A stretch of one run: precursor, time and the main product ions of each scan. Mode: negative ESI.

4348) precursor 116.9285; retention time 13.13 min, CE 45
99.9254;100,116.9281;6

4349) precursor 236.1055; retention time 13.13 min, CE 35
57.9507;4,58.9586;4,79.9570;12,92.9956;2,101.9406;100,102.9484;26,145.9303;3,146.9382;5,177.0918;39,192.1153;41,216.9893;3,217.0865;3,218.0945;6,236.1054;4

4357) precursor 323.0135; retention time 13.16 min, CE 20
112.9852;11,129.0553;21,136.9852;11,192.9891;13,198.9984;66,216.9889;12,219.0045;100,239.0111;29,242.9883;20,254.9860;12,262.9940;18,282.9804;45,282.9995;18,302.9873;13

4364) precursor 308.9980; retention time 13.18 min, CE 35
92.9955;9,96.9597;11,116.9953;5,152.0838;8,154.9922;9,161.0968;7,170.9873;5,179.1074;9,182.9872;8,204.9889;100,224.9952;13,240.9890;5,248.9972;5,268.9838;5

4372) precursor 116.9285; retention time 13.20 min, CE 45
99.9254;100,116.9282;6

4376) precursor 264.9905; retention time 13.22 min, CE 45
68.9955;2,79.9570;2,96.9598;100,116.9953;1,128.9954;2,178.9921;3,216.9888;6

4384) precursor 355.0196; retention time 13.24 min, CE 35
108.9903;11,132.9903;13,154.9921;22,170.9871;17,190.9922;41,198.9821;15,204.9892;15,206.9877;11,210.9983;100,228.9889;25,231.0046;56,266.9860;24,274.9940;11,294.9813;11

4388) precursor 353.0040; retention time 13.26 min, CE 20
112.9850;28,137.0216;48,155.0121;31,173.0028;29,228.9888;42,229.0091;45,246.9992;36,248.9952;100,269.0012;60,272.9789;25,272.9968;29,285.2060;50,292.9850;40,312.9906;52

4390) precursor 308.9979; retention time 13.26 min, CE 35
96.9599;9,99.0086;12,116.9956;6,151.0398;11,152.0840;100,154.9923;7,162.1047;14,192.9891;8,204.9889;95,209.1542;37,224.9953;11,228.9895;5,252.0996;7,265.1805;8

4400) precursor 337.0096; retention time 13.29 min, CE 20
112.9853;24,193.0078;24,204.9888;27,213.0138;84,232.9837;75,233.0201;34,248.9948;38,252.9896;37,256.9838;36,269.0010;22,276.9897;84,277.0084;23,296.9964;100,317.0027;24

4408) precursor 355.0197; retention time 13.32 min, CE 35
68.9955;12,108.9904;19,154.9922;12,174.8633;15,190.9922;30,192.9889;14,204.9892;15,210.9983;100,228.9888;30,231.0045;66,244.9839;16,266.9859;38,274.9936;11,294.9809;22

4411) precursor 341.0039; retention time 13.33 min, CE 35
92.9954;9,108.9903;6,128.9963;8,166.9922;7,170.9871;6,194.9868;8,204.9892;8,214.9928;7,216.9888;100,232.9838;6,236.9953;31,254.9859;11,280.9841;7,300.9904;9

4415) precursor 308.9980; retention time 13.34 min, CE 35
80.9650;3,96.9597;13,99.0084;10,116.9957;4,152.0839;11,154.9923;6,200.9967;5,204.9889;100,209.1543;8,224.9953;13,228.9897;5,240.9893;6,248.9967;4,268.9841;6

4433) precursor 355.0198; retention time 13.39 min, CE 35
154.9923;16,174.8634;14,190.9921;35,204.9890;22,206.9871;13,210.9983;100,220.9837;14,228.9888;36,231.0045;62,244.9838;13,248.9955;16,266.9857;41,274.9937;13,294.9807;25

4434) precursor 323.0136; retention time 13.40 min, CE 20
192.9888;20,198.9984;64,199.1701;17,216.9888;18,219.0045;100,236.9955;19,239.0108;43,242.9877;18,254.9858;34,262.9937;23,282.9806;71,282.9996;35,302.9867;28,303.0063;20

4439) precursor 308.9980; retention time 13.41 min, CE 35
80.9649;4,96.9597;16,104.9534;3,116.9954;4,152.0838;3,154.9925;7,182.9873;5,200.9966;5,204.9889;100,224.9953;14,228.9900;6,240.9889;6,268.9839;8,288.9902;5

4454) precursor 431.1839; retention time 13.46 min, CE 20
94.9946;32,112.9851;43,116.9281;100,144.9914;24,146.9870;28,249.0141;28,269.0199;45,288.9896;28,289.0266;57,296.9968;27,308.9966;61,329.0017;37,356.1697;37,386.1811;44

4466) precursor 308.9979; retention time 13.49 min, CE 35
68.9954;3,92.9954;5,96.9598;20,104.9536;4,116.9954;4,154.9926;5,200.9964;4,204.9889;100,221.0020;3,224.9953;13,228.9905;4,229.0071;3,240.9892;6,268.9839;9

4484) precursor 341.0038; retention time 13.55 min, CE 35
87.0083;7,92.9954;11,102.9331;8,116.9285;6,146.9875;6,204.9891;14,216.9888;100,236.9952;43,252.9889;7,254.9858;17,260.9959;7,272.9958;6,280.9840;11,300.9908;9

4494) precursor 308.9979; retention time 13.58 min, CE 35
96.9598;19,108.9904;5,116.9953;4,130.9922;4,154.9924;4,182.9872;7,204.9889;100,224.9953;13,228.9893;5,229.0076;5,240.9892;6,248.9970;6,268.9839;10,288.9901;6

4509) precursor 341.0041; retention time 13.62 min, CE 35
92.9954;13,108.9904;5,116.9283;5,154.9923;5,170.9871;5,204.9889;9,216.9888;100,232.9835;5,236.9951;40,252.9895;7,254.9855;34,272.9954;5,280.9839;7,300.9901;8

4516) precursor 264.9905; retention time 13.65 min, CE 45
68.9954;3,79.9571;2,96.9598;100,116.9953;1,128.9953;1,178.9920;3,216.9888;3

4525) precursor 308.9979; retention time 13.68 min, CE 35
92.9956;6,96.9598;21,104.9538;4,130.9923;4,154.9925;7,176.9965;4,182.9869;5,204.9889;100,221.0025;4,224.9954;10,240.9890;9,242.9858;5,268.9832;5,292.3227;4

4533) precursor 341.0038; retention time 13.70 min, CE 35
92.9956;5,102.9331;6,186.9983;5,192.9892;5,204.9888;8,214.9928;4,216.9888;100,232.9840;6,236.9952;32,252.9884;5,254.9858;14,272.9953;4,280.9838;9,300.9901;9

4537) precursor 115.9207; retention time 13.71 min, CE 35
41.9982;2,83.9305;2,99.9254;100,115.9203;27

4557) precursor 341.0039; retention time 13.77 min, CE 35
87.0085;5,92.9954;7,102.9331;8,116.9282;5,194.9872;5,204.9891;9,214.9929;6,216.9888;100,232.9847;4,236.9954;38,252.9892;6,254.9857;11,280.9839;8,300.9904;10

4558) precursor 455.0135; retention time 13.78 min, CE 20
112.9852;60,116.9281;43,144.9911;24,146.9871;24,290.9857;22,310.9925;66,329.0024;27,330.9987;100,348.9880;19,351.0045;45,354.9812;34,374.9867;48,394.9937;45,455.0125;37

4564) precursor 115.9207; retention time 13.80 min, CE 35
41.9982;1,83.9305;2,99.9254;100,115.9202;25

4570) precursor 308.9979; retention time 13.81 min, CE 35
68.9955;4,92.9955;5,96.9598;21,116.9957;6,130.9923;3,154.9922;4,204.9889;100,224.9954;11,228.9887;6,240.9892;4,245.0021;4,248.9962;4,268.9841;7,288.9921;4

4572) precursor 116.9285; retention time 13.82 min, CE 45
99.9254;100,116.9281;6

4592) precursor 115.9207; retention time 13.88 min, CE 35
41.9982;2,83.9307;2,99.9254;100,115.9203;26

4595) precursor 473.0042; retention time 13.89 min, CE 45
57.0342;55,68.9954;53,87.0083;89,92.9954;48,108.9902;51,116.9280;82,170.9869;49,205.1589;100,228.9885;51,276.9885;57,306.9799;75,324.9896;65,328.9820;69,392.9770;48

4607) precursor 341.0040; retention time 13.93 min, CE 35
59.0136;5,87.0084;7,102.9332;14,116.9282;6,118.8944;7,204.9893;5,214.9934;5,216.9888;100,236.9953;41,252.9895;7,254.9857;8,272.9950;5,280.9832;7,300.9906;6

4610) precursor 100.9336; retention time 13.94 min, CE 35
41.0029;10,57.0342;26,83.9305;100,100.9332;73

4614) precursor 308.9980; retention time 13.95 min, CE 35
57.0343;4,80.9650;3,96.9597;22,154.9922;5,182.9868;4,200.9969;4,202.9920;5,204.9889;100,224.9955;11,226.9538;3,228.9897;9,240.9892;4,248.9961;5,268.9845;5

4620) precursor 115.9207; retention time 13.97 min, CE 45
41.9982;1,83.9305;4,99.9254;100,115.9204;6

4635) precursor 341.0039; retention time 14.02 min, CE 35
57.0343;5,68.9955;5,87.0084;6,102.9332;10,116.9281;6,118.8942;5,194.9872;5,214.9931;5,216.9888;100,236.9953;35,252.9894;5,254.9863;6,280.9844;6,300.9906;7

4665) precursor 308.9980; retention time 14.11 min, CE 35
96.9598;29,111.0690;4,116.9954;4,128.8808;3,173.0452;4,182.9874;4,198.0399;3,200.9969;3,204.9889;100,224.9954;10,228.9891;12,240.9886;6,248.9962;4,268.9843;6

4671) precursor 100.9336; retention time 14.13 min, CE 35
41.0029;11,57.0342;25,83.9305;100,88.8720;2,100.9333;75

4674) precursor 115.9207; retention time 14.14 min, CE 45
41.9982;1,83.9306;4,99.9255;100,115.9204;5

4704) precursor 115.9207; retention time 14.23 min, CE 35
41.9982;1,83.9305;2,99.9254;100,115.9203;26

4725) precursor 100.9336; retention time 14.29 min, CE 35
41.0029;10,57.0343;18,64.0754;2,83.9306;100,100.9333;69

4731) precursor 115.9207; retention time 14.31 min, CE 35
83.9306;2,99.9254;100,115.9203;27

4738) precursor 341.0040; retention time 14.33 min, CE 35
57.0343;5,59.0136;6,87.0084;5,92.9955;5,102.9332;18,116.9282;4,118.8942;7,146.9232;4,162.8842;5,216.9888;100,236.9951;44,252.9892;7,254.9851;7,280.9832;6

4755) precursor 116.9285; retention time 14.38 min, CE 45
99.9254;100,100.9255;1,116.9281;6

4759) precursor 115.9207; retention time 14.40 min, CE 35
83.9306;2,99.9255;100,115.9204;24

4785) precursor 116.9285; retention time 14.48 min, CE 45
99.9255;100,100.9256;2,116.9282;6

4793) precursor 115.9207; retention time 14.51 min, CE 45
83.9306;5,99.9254;100,115.9203;5

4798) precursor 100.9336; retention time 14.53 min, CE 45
41.0029;6,57.0342;6,83.9305;100,100.9333;9

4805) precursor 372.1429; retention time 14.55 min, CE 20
83.9306;28,138.1192;6,228.9887;11,248.9950;68,269.0011;50,289.0083;7,292.9841;6,328.1525;100,329.1544;14,342.0670;6,346.1626;61,347.1638;9,353.7333;6,372.1411;9

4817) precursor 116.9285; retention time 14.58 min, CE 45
99.9255;100,100.9256;2,116.9282;6

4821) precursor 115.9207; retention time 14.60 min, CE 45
83.9306;4,99.9255;100,115.9204;5

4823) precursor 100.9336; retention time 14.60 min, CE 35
41.0029;9,57.0343;17,57.9386;1,83.9306;100,100.9333;67

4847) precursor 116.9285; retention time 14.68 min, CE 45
99.9255;100,100.9255;2,116.9282;6

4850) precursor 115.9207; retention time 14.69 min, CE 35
83.9305;2,99.9254;100,115.9203;26

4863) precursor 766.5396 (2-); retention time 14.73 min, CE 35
140.0114;3,149.6231;2,196.0375;4,253.2167;2,255.2324;10,259.2424;8,279.2321;7,283.2634;36,284.2668;2,303.2325;100,304.2360;7,462.2980;2,480.3089;8,766.5381;2

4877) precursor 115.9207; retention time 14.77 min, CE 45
83.9305;4,99.9254;100,115.9203;6

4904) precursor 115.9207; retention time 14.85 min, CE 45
83.9306;4,99.9255;100,115.9204;5

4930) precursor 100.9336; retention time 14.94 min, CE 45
41.0030;6,57.0343;4,83.9306;100,100.9333;11

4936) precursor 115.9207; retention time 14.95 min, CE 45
83.9305;4,99.9254;100,115.9203;5

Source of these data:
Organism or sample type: Homo sapiens
Mass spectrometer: Thermo Orbitrap Fusion Lumos Tribrid
Preparation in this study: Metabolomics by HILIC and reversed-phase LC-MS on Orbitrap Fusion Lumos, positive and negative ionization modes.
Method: reversed-phase negative mode
Material: CAR-T cells
Treatment: rapamycin (mTOR inhibitor)
Health: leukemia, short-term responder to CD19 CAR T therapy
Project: Immunometabolism determinants of enhanced antileukemic activity upon rapamycin mediated mTOR inhibition in CAR-T cells of short-term responder leukemia patients receiving CD19 CAR T cell therapy
Repository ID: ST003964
